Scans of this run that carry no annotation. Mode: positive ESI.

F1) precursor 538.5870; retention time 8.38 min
[
• 538.5866,100
• 282.3094,38
• 536.5720,28
• 156.0390,14
• 284.2818,13
• 286.3434,13
• 288.3111,13
• 155.0127,12
• 372.2694,12
• 286.3051,12
]

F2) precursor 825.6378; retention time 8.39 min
[
• 184.0725,100
• 264.2677,12
• 630.6279,12
• 185.0798,11
• 648.6026,10
• 825.6479,10
• 128.0699,9
• 766.5850,8
• 284.1109,8
• 124.9997,8
]

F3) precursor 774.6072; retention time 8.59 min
[
• 184.0726,100
• 185.0778,15
• 494.5654,10
• 631.5692,6
• 772.6475,6
• 478.3882,5
• 495.5501,5
• 758.5848,5
• 363.2261,5
• 291.2668,4
]

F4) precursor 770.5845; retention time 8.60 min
[
• 184.0723,100
• 631.5520,16
• 629.5523,13
• 120.9668,13
• 146.9839,13
• 628.5351,10
• 185.0847,9
• 177.1707,9
• 711.5630,9
• 709.5023,9
]

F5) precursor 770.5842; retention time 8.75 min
[
• 184.0718,100
• 627.5320,18
• 164.0018,17
• 768.5499,12
• 494.5488,11
• 152.1531,9
• 767.6805,9
• 191.1818,8
• 588.4783,8
• 464.4812,8
]

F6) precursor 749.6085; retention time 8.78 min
[
• 184.0715,100
• 605.5513,13
• 185.0761,11
• 606.5546,6
• 186.0792,4
• 604.5269,4
• 747.5910,4
• 734.1065,3
• 267.2793,3
]

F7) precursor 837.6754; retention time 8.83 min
[
• 184.0735,100
• 185.0774,26
• 834.5733,10
• 186.0744,9
• 494.5505,9
• 579.6260,9
• 510.5509,8
• 225.8848,8
• 265.2446,8
• 579.5426,8
]

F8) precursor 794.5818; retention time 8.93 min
[
• 184.0706,100
• 651.5355,18
• 653.5478,17
• 186.0804,12
• 494.5504,11
• 510.5641,10
• 185.0772,10
• 162.9821,9
• 203.1730,8
• 255.7658,8
]

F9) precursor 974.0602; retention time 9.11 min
[
• 494.5687,100
• 495.5690,22
• 402.2185,19
• 634.6499,14
• 497.5508,14
• 524.4962,13
• 492.3061,13
• 634.6187,13
• 494.0365,12
• 458.2330,12
]

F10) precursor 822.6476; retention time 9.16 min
[
• 184.0712,100
• 495.5816,18
• 185.0747,14
• 510.5494,14
• 337.2261,9
• 146.9847,9
• 126.0579,9
• 138.0492,9
• 819.6889,9
• 125.0038,8
]

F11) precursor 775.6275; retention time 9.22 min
[
• 184.0717,100
• 185.0762,16
• 494.5661,10
• 510.5601,6
• 634.5673,6
• 772.5748,5
• 502.5171,5
• 165.1777,5
• 661.5971,5
• 369.3228,5
]

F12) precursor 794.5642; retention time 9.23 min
[
• 184.0734,100
• 185.0752,30
• 164.0090,25
• 653.5471,25
• 54.9368,17
• 735.5078,16
• 510.5638,15
• 651.5281,15
• 317.2575,14
• 259.0710,14
]

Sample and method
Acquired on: maXis
Study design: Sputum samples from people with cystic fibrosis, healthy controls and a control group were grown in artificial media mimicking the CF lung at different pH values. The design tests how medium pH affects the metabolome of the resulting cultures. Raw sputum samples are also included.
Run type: blank
Study: WinCF pH Experiments
